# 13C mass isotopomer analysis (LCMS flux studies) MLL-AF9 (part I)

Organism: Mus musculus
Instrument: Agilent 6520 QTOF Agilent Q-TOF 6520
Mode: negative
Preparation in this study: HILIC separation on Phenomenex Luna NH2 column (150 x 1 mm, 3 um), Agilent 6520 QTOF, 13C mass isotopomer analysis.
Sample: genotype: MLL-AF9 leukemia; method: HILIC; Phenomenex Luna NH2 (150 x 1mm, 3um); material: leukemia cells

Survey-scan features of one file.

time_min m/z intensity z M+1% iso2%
4.93 619.287 8.4e3 - - -
4.97 747.517 5.9e4 - - -
5.02 599.317 5.3e4 1 30 8
5.02 807.502 2.4e4 1 47 18
5.02 597.303 1.3e4 1 31 -
5.03 834.522 2.1e4 - - -
5.05 748.521 2.7e4 - - -
5.07 859.532 2.0e4 1 44 -
5.10 833.518 4.3e4 - - -
5.10 749.526 1.0e4 - - -
5.10 477.370 8.3e3 - - -
5.17 169.006 6.2e3 1 11 -
5.18 215.032 8.6e3 - - -
5.20 125.017 1.5e4 1 9 6
5.20 228.080 7.9e3 - - -
5.23 840.548 6.2e3 1 59 -
5.25 737.536 8.5e4 1 43 -
5.25 761.580 4.1e4 1 48 -
5.25 687.541 1.1e4 1 43 -
5.30 739.540 4.1e4 - - -
5.30 571.287 1.2e4 - - -
5.30 179.055 1.0e4 - - -
5.33 734.533 5.8e4 1 45 51
5.33 763.589 1.3e4 - - -
5.33 775.547 8.2e3 - - -
5.35 869.555 7.3e3 1 59 -
5.38 135.030 5.3e4 1 8 2
5.40 843.546 6.9e3 - - -
5.50 805.986 6.4e3 1 20 -
5.55 740.523 2.2e4 1 50 -
5.60 114.055 4.8e4 - - -
5.65 742.525 9.6e3 - - -
5.67 715.434 8.3e3 - - -
5.70 764.554 1.3e4 - - -
5.88 716.520 7.5e3 1 50 17
5.97 242.175 1.2e4 1 19 -
6.03 766.517 7.4e4 1 45 43
6.03 840.573 9.2e3 - - -
6.05 192.065 6.7e3 - - -
6.12 790.560 4.9e4 1 49 -
6.40 303.049 8.4e3 - - -
6.42 267.072 6.9e4 1 15 -
6.48 135.031 8.0e3 - - -
6.50 805.985 8.4e3 1 17 -
6.52 130.050 5.2e4 - - -
6.53 792.533 6.6e4 - - -
6.55 794.531 2.8e4 1 41 14
6.55 405.154 2.5e4 - - -
6.55 465.170 1.2e4 - - -
6.57 817.576 2.9e4 - - -
6.58 793.535 3.3e4 - - -
6.62 190.052 8.7e3 1 12 14
6.62 599.230 7.7e3 1 51 -
6.63 816.573 5.8e4 - - -
6.65 818.555 2.1e4 1 52 -
6.65 843.581 6.9e3 - - -
6.67 207.068 6.3e3 - - -
6.68 166.017 1.3e4 1 10 7
6.75 842.586 1.2e4 - - -
6.97 805.986 1.0e4 - - -
6.97 316.116 7.3e3 - - -
7.02 180.065 2.5e4 - - -
7.03 635.208 8.6e3 - - -
7.08 881.569 2.5e4 1 49 22
7.12 907.584 8.5e3 - - -
7.15 805.986 1.3e4 1 13 -
7.18 885.550 1.3e5 1 51 -
7.20 271.003 2.9e4 - - -
7.22 124.007 8.0e5 1 3 -
7.22 249.020 3.1e4 1 8 12
7.22 381.109 2.7e4 1 15 -
7.22 521.033 8.7e3 1 14 26
7.23 887.557 2.3e4 - - -
7.23 499.049 2.2e4 1 17 -
7.23 809.518 1.3e4 - - -
7.23 909.553 1.1e4 - - -
7.23 749.079 6.4e3 1 26 39
7.25 835.534 6.8e4 1 48 16
7.27 126.003 3.9e4 - - -
7.27 805.985 1.2e4 - - -
7.32 888.570 6.9e3 - - -
7.35 861.550 6.0e4 1 51 -
7.35 181.965 6.4e3 - - -
7.37 676.456 7.6e3 1 50 -
7.40 863.555 1.1e4 1 31 -
7.43 242.079 1.8e4 - - -
7.45 775.549 2.2e4 - - -
7.50 292.071 1.7e4 1 11 33
7.50 820.548 8.0e3 - - -
7.55 776.563 1.2e4 - - -
7.68 572.481 3.9e5 1 37 39
7.70 802.578 2.0e4 1 48 54
7.70 754.533 1.0e4 1 45 -
7.70 578.497 6.3e3 1 51 -
7.72 782.506 8.9e3 - - -
7.72 320.124 6.8e3 1 19 -
7.73 828.589 7.8e3 1 51 -
7.73 726.520 6.9e3 - - -
7.75 300.038 1.1e5 1 10 7
7.75 752.537 2.2e4 1 47 -
